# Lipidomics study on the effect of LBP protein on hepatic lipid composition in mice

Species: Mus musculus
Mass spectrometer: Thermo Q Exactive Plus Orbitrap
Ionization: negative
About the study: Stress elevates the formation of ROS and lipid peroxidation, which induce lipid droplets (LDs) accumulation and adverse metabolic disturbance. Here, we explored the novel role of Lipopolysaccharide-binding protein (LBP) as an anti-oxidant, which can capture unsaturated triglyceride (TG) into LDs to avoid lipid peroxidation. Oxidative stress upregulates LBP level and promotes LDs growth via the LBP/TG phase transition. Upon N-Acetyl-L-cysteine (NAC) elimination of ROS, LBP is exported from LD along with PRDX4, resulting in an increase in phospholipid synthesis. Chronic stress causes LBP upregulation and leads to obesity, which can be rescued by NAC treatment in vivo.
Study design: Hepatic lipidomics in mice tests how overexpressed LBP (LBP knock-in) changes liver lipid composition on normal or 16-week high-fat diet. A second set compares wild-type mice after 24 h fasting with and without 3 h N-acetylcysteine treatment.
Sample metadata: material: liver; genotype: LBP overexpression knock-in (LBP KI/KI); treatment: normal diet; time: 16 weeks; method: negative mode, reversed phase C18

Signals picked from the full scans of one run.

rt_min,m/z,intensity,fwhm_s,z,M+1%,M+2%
8.42,658.3973,4.0e4,11,-,-,-
8.44,763.5562,1.4e5,5,-,-,-
8.44,771.5138,1.4e5,7,-,-,-
8.44,880.5285,1.1e5,5,-,-,-
8.44,249.8059,5.4e4,40,-,-,-
8.44,225.1475,5.0e4,18,-,-,-
8.44,215.0671,4.8e4,22,-,-,-
8.44,430.8586,4.5e4,35,-,-,-
8.44,323.1841,4.1e4,18,-,-,-
8.44,205.0699,4.0e4,15,-,-,-
8.44,311.9322,3.7e4,15,-,-,-
8.46,953.5347,2.3e5,4,1,44,-
8.46,1007.5040,2.2e5,7,1,72,-
8.46,1075.4912,1.4e5,6,-,-,-
8.46,1021.5182,8.7e4,7,-,-,-
8.46,504.8621,7.6e4,25,-,-,-
8.46,503.8783,5.8e4,21,-,-,-
8.46,404.9265,5.6e4,22,-,-,-
8.46,317.9490,5.4e4,31,-,-,-
8.46,482.8734,4.3e4,13,-,-,-
8.46,361.8871,4.2e4,21,-,-,-
8.46,604.8686,4.1e4,22,-,-,-
8.49,780.4753,2.8e5,7,1,42,-
8.49,876.5713,2.5e5,7,1,54,-
8.49,848.4619,1.4e5,7,-,-,-
8.49,778.5638,1.0e5,6,-,-,-
8.49,916.4497,9.2e4,7,-,-,-
8.49,215.0236,6.7e4,14,-,-,-
8.49,458.8768,5.2e4,21,-,-,-
8.49,232.9130,4.5e4,28,-,-,-
8.49,712.8334,3.8e4,8,-,-,-
8.51,435.8910,1.2e5,43,-,-,-
8.51,656.8816,7.1e4,18,-,-,-
8.51,243.0856,5.5e4,26,-,-,-
8.51,718.8515,5.1e4,22,-,-,-
8.51,618.8476,4.8e4,13,-,-,-
8.51,219.8434,4.7e4,13,-,-,-
8.51,946.5604,4.3e4,8,-,-,-
8.51,453.9232,3.9e4,6,-,-,-
8.51,536.8191,3.7e4,14,-,-,-
8.53,520.9067,2.8e5,26,-,-,-
8.53,898.4777,2.3e5,7,1,52,-
8.53,530.8624,1.7e5,25,-,-,-
8.53,402.8821,1.2e5,95,-,-,-
8.53,966.4663,1.0e5,10,1,65,-
8.53,468.8933,7.6e4,15,-,-,-
8.53,400.9064,6.9e4,40,-,-,-
8.53,572.8497,6.5e4,32,-,-,-
8.53,666.8378,6.5e4,39,-,-,-
8.53,1399.8044,6.4e4,6,-,-,-
8.53,262.8779,6.3e4,21,-,-,-
8.53,702.8084,6.0e4,14,-,-,-
8.53,634.8211,5.6e4,11,-,-,-
8.53,785.5108,5.5e4,8,-,-,-
8.53,556.8774,5.4e4,33,-,-,-
8.53,624.8653,4.7e4,24,-,-,-
8.53,492.8956,4.6e4,19,-,-,-
8.53,960.4540,4.3e4,14,-,-,-
8.53,526.8637,4.3e4,11,-,-,-
8.53,252.7757,4.1e4,11,-,-,-
8.53,560.8832,4.1e4,15,-,-,-
8.53,411.8785,4.0e4,10,-,-,-
8.56,872.4623,2.6e5,7,1,47,17
8.56,838.5555,1.9e5,11,1,54,-
8.56,774.4985,1.7e5,10,1,68,-
8.56,598.8503,1.3e5,42,-,-,-
8.56,940.4497,1.1e5,7,-,-,-
8.56,1008.4387,8.5e4,6,-,-,-
8.56,510.8780,8.1e4,26,-,-,-
8.56,578.8654,5.9e4,21,-,-,-
8.56,316.8726,5.8e4,31,-,-,-
8.56,452.8600,5.7e4,10,-,-,-
8.56,906.5414,5.7e4,7,1,48,-
8.56,332.8576,5.4e4,32,-,-,-
8.56,424.9085,4.5e4,32,-,-,-
8.56,842.4887,4.5e4,19,-,-,-
8.56,385.9361,4.1e4,17,-,-,-
8.56,420.9032,4.0e4,7,-,-,-
8.58,650.8644,1.1e5,14,-,-,-
8.58,316.8849,7.2e4,43,-,-,-
8.58,472.8305,6.0e4,35,-,-,-
8.58,507.8724,5.2e4,26,-,-,-
8.58,395.8912,5.1e4,32,-,-,-
8.58,942.4629,4.8e4,6,-,-,-
8.58,336.9393,4.7e4,42,-,-,-
8.58,444.8881,4.5e4,18,-,-,-
8.58,333.9359,4.5e4,18,-,-,-
8.58,617.1509,4.0e4,11,-,-,-
8.60,815.5269,2.8e5,6,1,58,33
8.60,1004.5019,2.6e5,6,1,53,-
8.60,1072.4899,1.1e5,6,1,77,-
8.60,930.4980,1.1e5,6,-,-,-
8.60,1140.4745,1.0e5,6,-,-,-
8.60,790.5105,9.7e4,8,-,-,-
8.60,792.5117,8.6e4,6,-,-,-
8.60,926.4846,7.7e4,6,-,-,-
8.60,1134.4603,6.9e4,7,-,-,-
8.60,279.8545,6.9e4,42,-,-,-
8.60,747.4904,6.6e4,6,-,-,-
8.60,946.4706,6.1e4,6,-,-,-
8.60,536.8807,6.0e4,22,-,-,-
8.60,393.8911,5.9e4,38,-,-,-
8.60,660.8200,5.1e4,22,-,-,-
8.60,376.9010,4.8e4,33,-,-,-
8.60,214.9527,4.7e4,8,-,-,-
8.60,468.8320,4.0e4,13,-,-,-
8.63,915.5175,9.7e4,6,-,-,-
8.63,498.8458,5.1e4,33,-,-,-
8.63,329.2310,5.1e4,22,-,-,-
8.63,1067.4779,4.9e4,6,-,-,-
8.65,796.5094,2.2e5,7,1,49,-
8.65,214.9981,1.3e5,33,-,-,-
8.65,335.8886,9.9e4,360,-,-,-
8.67,1132.4609,1.7e5,10,1,57,-
8.67,221.0228,1.6e5,21,-,-,-
8.67,316.2551,1.1e5,26,-,-,-
8.67,202.0127,8.5e4,90,-,-,-
8.70,867.5456,2.5e5,12,-,-,-
8.70,1064.4726,2.5e5,15,1,63,-
8.70,932.4615,1.8e5,8,1,72,-
8.70,1117.4895,1.2e5,10,-,-,-
8.70,493.2386,1.2e5,18,-,-,-
8.70,1033.5271,1.2e5,10,-,-,-
8.70,1037.4862,1.1e5,5,-,-,-
8.70,215.0904,1.1e5,22,-,-,-
8.70,1109.4681,1.1e5,11,-,-,-
8.70,1003.5128,1.1e5,11,-,-,-
8.70,229.6361,9.2e4,7,-,-,-
8.70,269.1739,7.5e4,21,-,-,-
8.70,1185.4764,7.2e4,8,-,-,-
8.70,215.0643,7.0e4,31,-,-,-
8.70,281.1738,6.9e4,58,-,-,-
8.70,1041.4795,6.4e4,8,-,-,-
8.72,934.5168,2.7e5,8,1,94,-
8.72,851.4622,2.6e5,4,-,-,-
8.72,964.5343,2.5e5,8,1,46,-
8.72,212.8959,2.0e5,7,-,-,-
8.72,970.5042,1.5e5,10,-,-,-
8.72,459.3236,1.4e5,26,-,-,-
8.72,658.3966,1.1e5,17,-,-,-
8.72,298.2446,1.1e5,31,-,-,-
8.72,457.3142,1.1e5,33,-,-,-
8.72,221.1526,9.6e4,18,-,-,-
8.72,294.1770,9.2e4,19,-,-,-
8.72,1032.5231,9.1e4,8,-,-,-
8.72,492.3586,8.7e4,21,-,-,-
8.72,267.1946,8.1e4,22,-,-,-
8.72,225.9580,8.0e4,19,-,-,-
8.72,513.3394,7.7e4,10,-,-,-
8.72,215.1634,6.9e4,25,-,-,-
8.72,205.0236,6.6e4,12,-,-,-
8.72,271.1533,6.0e4,39,-,-,-
8.74,229.1425,1.4e5,68,-,-,-
8.74,1070.4935,1.0e5,12,-,-,-
8.74,298.9997,5.9e4,28,-,-,-
8.74,289.1636,5.7e4,26,-,-,-
8.76,1116.4865,2.1e5,10,-,-,-
8.76,377.2701,2.0e5,17,-,-,-
8.76,1002.5059,1.6e5,11,-,-,-
8.76,989.5414,1.1e5,8,-,-,-
8.76,227.0905,1.0e5,29,-,-,-
8.76,361.1609,8.7e4,24,-,-,-
8.76,229.1788,7.4e4,7,-,-,-
8.76,467.2394,7.3e4,26,-,-,-
8.79,309.2049,1.5e5,110,-,-,-
8.79,868.5451,1.2e5,10,-,-,-
8.79,289.8834,9.0e4,38,-,-,-
8.81,1080.5323,2.3e5,7,1,66,-
8.81,866.5422,2.1e5,7,-,-,-
8.81,1006.5281,1.7e5,6,-,-,-
8.81,1074.5142,1.1e5,6,-,-,-
8.81,219.1430,8.8e4,6,-,-,-
8.81,204.0283,8.5e4,12,-,-,-
8.81,882.5412,8.3e4,10,-,-,-
8.81,455.0991,8.0e4,13,-,-,-
8.81,239.9474,6.8e4,7,-,-,-
8.81,285.1321,5.2e4,10,-,-,-
8.81,486.3483,4.4e4,11,-,-,-
8.83,239.9011,2.6e5,38,-,-,-
8.83,1019.5101,2.5e5,6,-,-,-
8.83,699.4738,2.1e5,15,1,62,-
8.83,877.5207,2.1e5,6,-,-,-
8.83,799.5230,1.7e5,7,-,-,-
8.83,687.5396,1.7e5,7,-,-,-
8.83,873.5072,1.3e5,6,-,-,-
8.83,201.0749,1.2e5,105,-,-,-
8.83,1029.4644,1.1e5,6,-,-,-
8.83,335.8886,1.0e5,13,-,-,-
8.83,285.9065,1.0e5,11,-,-,-
8.83,809.5133,9.7e4,6,-,-,-
8.83,247.8079,9.0e4,11,-,-,-
8.83,1081.4779,7.5e4,6,-,-,-
8.83,207.0645,7.2e4,10,-,-,-
8.83,225.8954,6.6e4,8,-,-,-
8.83,213.0134,5.7e4,8,-,-,-
8.83,228.7966,5.5e4,11,-,-,-
8.83,460.3271,5.0e4,10,-,-,-
8.85,945.5057,2.4e5,7,1,36,-
8.85,805.5198,2.4e5,6,-,-,-
8.85,745.4789,1.8e5,17,1,47,-
8.85,961.4780,1.6e5,7,-,-,-
8.85,226.9640,1.5e5,13,-,-,-
8.85,294.9511,1.3e5,13,-,-,-
8.85,829.4690,1.2e5,6,-,-,-
8.85,1013.4919,1.2e5,8,-,-,-
8.85,388.8713,1.1e5,13,-,-,-
8.85,810.5222,1.0e5,14,-,-,-
8.85,889.4910,9.9e4,6,-,-,-
8.85,1087.4956,9.3e4,6,1,76,-
8.85,402.8822,9.0e4,13,-,-,-
8.85,312.2240,7.8e4,61,-,-,-
8.85,384.8594,5.9e4,10,-,-,-
8.85,228.1585,5.7e4,11,-,-,-
8.85,404.8794,5.3e4,7,-,-,-
8.85,468.8933,4.1e4,8,-,-,-
8.88,299.9168,1.3e5,11,-,-,-
8.88,435.8915,1.1e5,11,-,-,-
8.88,229.8723,9.8e4,25,-,-,-
8.88,456.8586,8.3e4,11,-,-,-
8.88,289.1272,4.7e4,8,-,-,-
8.88,650.8641,4.1e4,6,-,-,-
8.88,267.1417,4.0e4,8,-,-,-
8.90,1060.4675,2.8e5,7,1,53,-
8.90,986.4667,2.8e5,21,1,61,18
8.90,892.4835,2.4e5,7,1,71,53
8.90,254.9148,2.0e5,11,-,-,-
8.90,1002.4362,2.0e5,7,1,60,-
8.90,1054.4515,1.9e5,10,1,55,-
8.90,462.8753,1.5e5,13,-,-,-
8.90,914.4641,1.5e5,7,1,54,48
8.90,208.6311,1.3e5,8,-,-,-
8.90,1070.4237,1.2e5,6,1,82,-
8.90,362.9382,1.2e5,11,-,-,-
8.90,1122.4365,1.1e5,6,1,61,-
8.90,979.4476,1.1e5,6,-,-,-
8.90,940.4673,1.0e5,6,-,-,-
8.90,872.4793,9.6e4,7,-,-,-
8.90,932.4927,9.4e4,6,1,87,-
8.90,208.8820,8.4e4,8,-,-,-
8.90,970.4869,8.2e4,6,-,-,-
8.90,588.8946,7.0e4,10,-,-,-
8.90,329.2309,6.6e4,14,-,-,-
8.90,248.8979,6.5e4,13,-,-,-
8.90,257.1375,6.5e4,11,-,-,-
8.90,341.2672,5.9e4,14,-,-,-
8.90,208.6371,5.9e4,7,-,-,-
8.90,527.3914,5.9e4,11,-,-,-
8.90,243.1946,5.6e4,8,-,-,-
8.90,316.8846,4.8e4,8,-,-,-
8.90,237.1111,4.6e4,6,-,-,-
8.92,446.9029,2.7e5,13,-,-,-
8.92,452.9198,2.6e5,13,-,-,-
8.92,934.4498,1.9e5,7,1,67,-
8.92,514.8896,1.8e5,10,-,-,-
8.92,215.0200,1.7e5,61,-,-,-
8.92,791.5367,1.6e5,6,-,-,-
8.92,280.9362,1.6e5,10,-,-,-
8.92,1128.4545,1.5e5,7,-,-,-
8.92,976.4548,1.5e5,6,1,46,-
8.92,954.4745,1.3e5,6,1,90,-
8.92,685.4774,1.3e5,6,1,34,-
8.92,333.1330,1.3e5,13,-,-,-
8.92,982.4524,1.3e5,7,-,-,-
8.92,258.9139,1.1e5,13,-,-,-
8.92,211.8808,1.1e5,8,-,-,-
8.92,440.8853,1.1e5,11,-,-,-
8.92,971.5015,1.1e5,6,-,-,-
8.92,582.8772,9.8e4,10,-,-,-
8.92,941.4835,9.3e4,8,-,-,-
8.92,508.8728,9.2e4,8,-,-,-
8.92,322.9020,9.0e4,8,-,-,-
8.92,374.9043,8.3e4,8,-,-,-
8.92,288.9344,7.9e4,10,-,-,-
8.92,524.8452,7.1e4,8,-,-,-
8.92,439.8852,6.8e4,10,-,-,-
8.92,1196.4416,6.7e4,6,-,-,-
8.92,313.2000,5.7e4,8,-,-,-
8.92,257.2101,5.3e4,10,-,-,-
8.92,592.8332,5.3e4,11,-,-,-
8.92,325.8598,4.9e4,10,-,-,-
8.92,395.8912,4.8e4,10,-,-,-
8.95,549.1634,7.5e4,11,-,-,-
8.95,723.4932,6.6e4,6,-,-,-
8.95,225.1477,3.9e4,6,-,-,-
8.97,980.5031,2.0e5,4,-,-,-
8.97,943.5011,1.4e5,7,-,-,-
8.97,902.5867,9.2e4,8,-,-,-
9.00,908.4310,2.2e5,7,-,-,-
9.00,285.2050,1.5e5,312,-,-,-
9.00,1090.5087,1.5e5,11,-,-,-
9.02,985.4691,2.0e5,10,-,-,-
9.02,232.9297,1.7e5,14,-,-,-
9.04,362.8729,2.7e5,30,-,-,-
9.04,206.6446,2.4e5,5,-,-,-
9.04,341.2305,2.3e5,10,-,-,-
9.04,299.2568,2.1e5,40,-,-,-
9.04,213.1113,2.0e5,94,-,-,-
9.04,983.5122,1.9e5,11,-,-,-
9.04,307.0338,1.7e5,12,-,-,-
9.04,241.1425,1.3e5,22,-,-,-
9.07,206.8898,2.8e5,7,-,-,-
9.07,1736.0882,2.6e5,5,-,-,-
9.07,230.0266,2.1e5,24,-,-,-
9.07,287.2207,1.9e5,18,-,-,-
9.07,215.9857,1.5e5,15,-,-,-
9.07,390.9039,1.3e5,14,-,-,-
9.11,767.5298,2.7e5,11,-,-,-
9.13,918.4755,2.7e5,6,-,-,-
9.13,491.3562,2.3e5,42,-,-,-
9.13,993.4851,2.2e5,4,-,-,-
9.13,310.9286,1.5e5,6,-,-,-
9.13,201.0749,1.2e5,120,-,-,-
9.16,248.9587,2.0e5,6,-,-,-
9.16,879.5893,1.0e5,6,-,-,-
9.18,878.5106,2.8e5,15,-,-,-
9.18,294.1770,1.1e5,5,-,-,-
9.20,1590.0595,1.2e5,18,-,-,-
9.20,339.2515,8.4e4,106,-,-,-
9.22,1568.0794,2.8e5,7,1,86,-
9.22,216.0049,2.5e5,58,-,-,-
9.22,884.4600,2.5e5,7,-,-,-
9.22,922.5048,1.6e5,8,-,-,-
9.22,989.4889,1.4e5,10,-,-,-
9.22,202.6313,1.2e5,11,-,-,-
9.22,952.4511,9.5e4,8,-,-,-
9.25,837.5414,2.0e5,11,-,-,-
9.25,1696.0837,1.8e5,7,-,-,-
9.25,880.5898,1.6e5,8,-,-,-
9.27,916.5348,2.8e5,8,1,62,57
9.27,485.3450,2.6e5,57,-,-,-
9.27,1016.4738,2.4e5,10,1,81,-
9.27,984.5213,1.6e5,10,-,-,-
9.27,204.0283,1.1e5,44,-,-,-
9.27,217.6360,1.0e5,8,-,-,-
9.27,1084.4605,9.9e4,10,-,-,-
9.27,239.0905,9.5e4,97,-,-,-
9.27,257.1374,9.4e4,33,-,-,-
9.27,217.1059,8.1e4,14,-,-,-
9.27,299.1842,7.8e4,22,-,-,-
9.29,1068.4861,2.0e5,11,-,-,-
9.29,1586.1237,1.8e5,4,-,-,-
9.29,928.5017,1.7e5,8,-,-,-
9.29,1074.5040,1.6e5,11,-,-,-
9.29,814.5324,1.4e5,6,-,-,-
9.29,211.1321,1.1e5,76,-,-,-
9.32,856.5058,1.6e5,18,-,-,-
9.32,236.1034,9.6e4,21,-,-,-
9.32,307.1893,9.2e4,40,-,-,-
9.32,207.3940,6.3e4,6,-,-,-
9.32,215.0644,5.7e4,7,-,-,-
9.34,818.5413,2.7e5,7,-,-,-
9.34,1032.5319,2.5e5,6,-,-,-
9.34,958.5279,2.0e5,7,-,-,-
9.34,306.9352,1.8e5,58,-,-,-
9.34,1496.0588,1.6e5,6,1,86,-
9.34,756.4749,1.5e5,6,-,-,-
9.34,207.1428,1.4e5,6,-,-,-
9.37,1499.9937,2.6e5,5,-,-,-
9.37,1522.0755,2.5e5,6,-,-,-
9.37,1175.7677,2.4e5,7,1,60,-
9.37,920.4709,1.4e5,5,-,-,-
9.37,215.9980,7.3e4,14,-,-,-
9.37,746.4809,7.1e4,11,-,-,-
9.37,257.2102,7.0e4,22,-,-,-
9.37,228.7966,5.0e4,21,-,-,-
9.39,952.4179,2.7e5,5,1,52,-
9.39,1004.4363,2.4e5,5,1,45,-
9.39,864.4480,2.4e5,5,1,44,-
9.39,823.4785,2.3e5,11,1,72,-
9.39,858.4520,1.9e5,7,-,-,-
9.39,852.4836,1.9e5,5,-,-,-
9.39,1020.4091,1.4e5,6,-,-,-
9.39,891.4633,1.2e5,10,-,-,-
9.39,1072.4224,1.1e5,5,-,-,-
9.39,294.1770,9.9e4,17,-,-,-
9.39,214.9507,7.8e4,23,-,-,-
9.39,377.0829,7.8e4,12,-,-,-
9.39,271.1896,7.5e4,50,-,-,-
9.39,344.1327,7.2e4,25,-,-,-
9.39,243.0855,6.8e4,25,-,-,-
9.39,243.1945,6.7e4,25,-,-,-
9.39,208.0631,6.3e4,11,-,-,-
9.39,233.9282,4.3e4,12,-,-,-
9.41,836.5761,2.2e5,5,1,37,-
9.41,280.9361,1.2e5,51,-,-,-
9.41,202.0126,9.7e4,102,-,-,-
9.41,205.0235,6.2e4,51,-,-,-
9.43,1030.4508,1.6e5,7,-,-,-
9.43,958.4463,1.4e5,8,1,44,-
9.43,946.4848,1.1e5,11,-,-,-
9.43,1114.4093,9.5e4,6,-,-,-
9.43,306.9166,7.1e4,7,-,-,-
9.43,309.1688,7.0e4,48,-,-,-
9.43,316.0341,6.1e4,47,-,-,-
9.46,1036.4681,2.5e5,8,1,62,-
9.46,962.4638,2.5e5,8,1,62,28
9.46,910.4474,2.4e5,7,1,70,-
9.46,978.4358,2.0e5,6,-,-,-
9.46,862.4843,2.0e5,6,-,-,-
9.46,849.4918,1.3e5,7,-,-,-
